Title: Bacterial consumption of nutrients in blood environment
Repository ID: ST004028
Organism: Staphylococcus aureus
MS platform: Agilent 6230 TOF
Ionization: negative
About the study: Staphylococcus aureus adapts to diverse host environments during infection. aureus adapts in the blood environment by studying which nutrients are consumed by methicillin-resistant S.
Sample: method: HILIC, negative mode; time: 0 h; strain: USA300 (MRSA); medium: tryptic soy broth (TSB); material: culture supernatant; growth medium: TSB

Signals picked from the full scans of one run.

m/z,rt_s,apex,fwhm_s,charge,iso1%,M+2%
510.262,306,3.0e4,8,-,-,-
550.288,306,3.0e4,5,-,-,-
448.228,306,2.7e4,8,-,-,-
557.315,306,2.5e4,8,-,-,-
647.363,306,2.1e4,5,-,-,-
691.359,306,1.8e4,8,-,-,-
676.371,306,1.7e4,6,-,-,-
659.361,306,1.5e4,6,-,-,-
746.410,306,1.5e4,6,-,-,-
790.419,306,1.4e4,4,-,-,-
438.212,306,1.1e4,6,-,-,-
593.305,306,1.1e4,6,-,-,-
762.417,306,9.7e3,4,-,-,-
704.384,306,9.6e3,4,-,-,-
732.396,306,9.1e3,5,-,-,-
742.427,306,8.4e3,4,-,-,-
342.165,307,5.4e4,4,-,-,-
757.400,307,4.1e4,4,1,39,-
373.201,307,2.8e4,4,-,-,-
536.278,307,2.7e4,13,-,-,-
682.376,307,2.6e4,5,-,-,-
677.356,307,2.5e4,8,1,45,48
649.352,307,1.8e4,6,-,-,-
774.426,307,1.1e4,5,1,69,-
716.413,307,1.1e4,4,-,-,-
506.275,308,4.4e4,4,-,-,-
670.410,308,4.2e4,5,-,-,-
714.434,308,2.8e4,6,-,-,-
843.479,308,1.4e4,5,-,-,-
708.388,308,1.4e4,4,-,-,-
702.399,308,1.3e4,4,-,-,-
672.395,308,1.2e4,23,-,-,-
601.352,309,4.1e4,4,-,-,-
615.367,309,3.3e4,4,-,-,-
397.243,310,4.2e4,5,-,-,-
248.040,310,4.0e4,8,-,-,-
387.219,310,3.0e4,4,-,-,-
235.074,310,2.8e4,4,-,-,-
482.294,310,2.2e4,4,-,-,-
337.063,310,6.8e3,7,-,-,-
284.160,311,5.3e4,4,-,-,-
529.286,311,4.9e4,4,-,-,-
304.149,311,4.7e4,7,1,19,-
260.125,311,3.1e4,3,-,-,-
274.139,311,3.1e4,5,-,-,-
159.076,311,2.4e4,3,-,-,-
281.110,311,1.8e4,4,-,-,-
145.060,311,1.5e4,3,-,-,-
326.133,311,1.5e4,3,-,-,-
230.113,311,1.4e4,6,-,-,-
262.084,311,1.3e4,4,-,-,-
414.231,311,9.5e3,5,-,-,-
84.009,311,6.4e3,6,-,-,-
304.001,312,4.8e4,4,-,-,-
236.014,312,4.7e4,4,-,-,-
371.989,312,3.8e4,4,-,-,-
295.139,312,3.5e4,4,-,-,-
643.938,312,3.0e4,4,-,-,-
439.976,312,2.9e4,4,-,-,-
271.090,312,2.9e4,4,-,-,-
507.963,312,2.6e4,5,-,-,-
575.951,312,2.5e4,4,-,-,-
711.925,312,2.4e4,4,-,-,-
779.913,312,2.3e4,4,-,-,-
847.900,312,1.9e4,4,-,-,-
339.077,312,1.2e4,6,-,-,-
772.346,312,1.2e4,11,-,-,-
200.016,312,1.1e4,4,-,-,-
213.048,312,1.1e4,3,-,-,-
840.333,312,1.0e4,11,-,-,-
289.986,312,1.0e4,4,-,-,-
357.975,312,9.7e3,4,-,-,-
477.231,312,9.2e3,3,-,-,-
394.120,312,8.7e3,3,-,-,-
629.924,312,6.3e3,4,-,-,-
718.396,313,8.1e3,5,-,-,-
820.380,313,8.1e3,3,-,-,-
956.354,313,7.3e3,3,-,-,-
996.821,315,4.4e4,39,1,22,-
1064.808,315,4.3e4,38,1,23,-
1132.796,315,3.7e4,38,1,26,-
690.878,315,3.1e4,41,1,17,-
758.865,315,3.0e4,41,-,-,-
622.891,315,2.9e4,40,1,18,-
826.853,315,2.8e4,40,-,-,-
894.840,315,2.5e4,38,1,20,-
962.828,315,2.4e4,37,-,-,-
1030.815,315,2.2e4,7,-,-,-
861.349,315,1.0e4,35,2,117,-
793.362,315,9.8e3,38,-,-,-
1065.310,315,9.0e3,5,2,108,-
657.386,315,8.9e3,38,-,-,-
1133.300,315,8.4e3,5,2,115,-
1099.307,315,8.2e3,5,-,-,-
387.114,315,7.8e3,8,-,-,-
1031.321,315,7.8e3,5,-,-,-
929.336,315,7.6e3,38,2,139,-
1167.293,315,7.3e3,37,-,-,-
296.085,316,1.1e4,4,-,-,-
318.066,316,1.1e4,4,-,-,-
295.051,316,1.0e4,5,-,-,-
895.343,316,9.2e3,37,2,55,-
623.393,316,6.7e3,39,2,76,-
363.039,316,6.6e3,5,-,-,-
525.230,317,1.1e4,5,-,-,-
593.219,317,7.6e3,5,-,-,-
320.032,318,5.4e4,5,-,-,-
388.020,318,5.1e4,5,1,12,-
456.008,318,4.7e4,5,1,15,-
116.071,318,4.1e4,6,-,-,-
591.983,318,4.0e4,4,1,17,-
659.969,318,3.5e4,5,1,19,-
523.995,318,3.5e4,4,-,-,-
795.944,318,3.3e4,5,1,20,-
727.957,318,3.3e4,5,1,21,-
162.075,318,2.4e4,5,-,-,-
863.931,318,2.4e4,5,-,-,-
931.919,318,2.0e4,5,1,23,-
999.905,318,1.8e4,5,1,26,-
794.401,318,1.7e4,6,-,-,-
255.130,318,1.7e4,5,-,-,-
828.394,318,1.6e4,7,-,-,-
760.408,318,1.6e4,6,-,-,-
306.919,318,1.6e4,8,-,-,-
930.376,318,1.5e4,6,-,-,-
1067.894,318,1.5e4,6,-,-,-
516.079,318,1.5e4,6,-,-,-
964.369,318,1.4e4,6,-,-,-
896.381,318,1.4e4,6,-,-,-
726.414,318,1.4e4,6,-,-,-
1135.880,318,1.4e4,6,1,33,-
862.388,318,1.3e4,6,-,-,-
692.421,318,1.3e4,6,-,-,-
1066.349,318,1.3e4,7,-,-,-
391.106,318,1.2e4,4,-,-,-
1100.343,318,1.2e4,8,1,27,-
998.364,318,1.2e4,8,2,64,-
584.066,318,1.2e4,5,-,-,-
1032.358,318,1.2e4,7,-,-,-
323.118,318,1.1e4,6,-,-,-
658.426,318,1.1e4,6,-,-,-
459.093,318,1.0e4,4,-,-,-
1168.332,318,9.0e3,9,-,-,-
1101.889,318,8.2e3,5,-,-,-
652.054,318,7.6e3,5,-,-,-
308.915,318,7.2e3,6,-,-,-
1066.852,318,7.2e3,6,-,-,-
1169.872,318,6.8e3,5,-,-,-
794.887,318,6.5e3,5,-,-,-
244.129,319,4.1e4,8,1,14,-
312.117,319,3.8e4,7,1,17,-
380.104,319,3.4e4,7,1,17,-
448.091,319,2.4e4,7,-,-,-
633.323,319,1.9e4,7,-,-,-
238.930,319,1.6e4,7,-,-,-
374.905,319,1.4e4,71,-,-,-
701.312,319,1.1e4,7,1,47,-
1134.337,319,1.0e4,7,1,32,-
930.869,319,8.0e3,5,-,-,-
213.123,319,7.7e3,6,-,-,-
488.123,319,6.2e3,8,-,-,-
360.125,320,1.1e4,8,-,-,-
428.113,320,1.0e4,9,-,-,-
670.227,320,9.0e3,7,1,29,-
534.254,320,8.9e3,9,1,37,-
602.241,320,8.6e3,11,1,37,-
215.995,320,7.7e3,6,-,-,-
496.099,320,7.4e3,6,-,-,-
224.065,320,6.6e3,5,-,-,-
512.270,320,6.5e3,8,-,-,-
118.049,320,6.4e3,7,-,-,-
738.215,320,6.3e3,6,1,43,-
1098.802,322,1.9e4,28,-,-,-
759.367,322,8.5e3,40,-,-,-
963.329,322,8.0e3,38,2,61,-
554.903,322,6.6e3,43,-,-,-
691.381,323,9.2e3,40,-,-,-
827.355,323,8.5e3,38,-,-,-
997.323,323,8.0e3,37,-,-,-
1166.790,325,1.7e4,31,-,-,-
725.374,325,9.0e3,42,-,-,-
617.153,329,2.3e4,13,1,29,12
685.141,330,1.2e4,11,1,23,-
821.839,336,8.8e3,34,-,-,-
991.810,336,8.4e3,35,-,-,-
719.860,336,8.2e3,35,-,-,-
170.042,336,8.0e3,9,-,-,-
782.830,337,1.2e4,45,1,24,-
1093.791,338,7.1e3,32,-,-,-
787.848,339,7.8e3,33,1,61,-
714.843,340,1.4e4,50,1,19,-
1127.788,340,8.4e3,33,1,52,-
923.822,340,8.3e3,32,-,-,-
918.806,340,7.1e3,39,-,-,-
850.819,341,9.9e3,41,1,31,-
753.852,341,8.8e3,35,-,-,-
855.834,341,8.4e3,32,1,57,-
1059.799,341,7.0e3,34,1,66,-
685.865,342,8.4e3,39,1,52,-
957.815,342,7.9e3,34,-,-,-
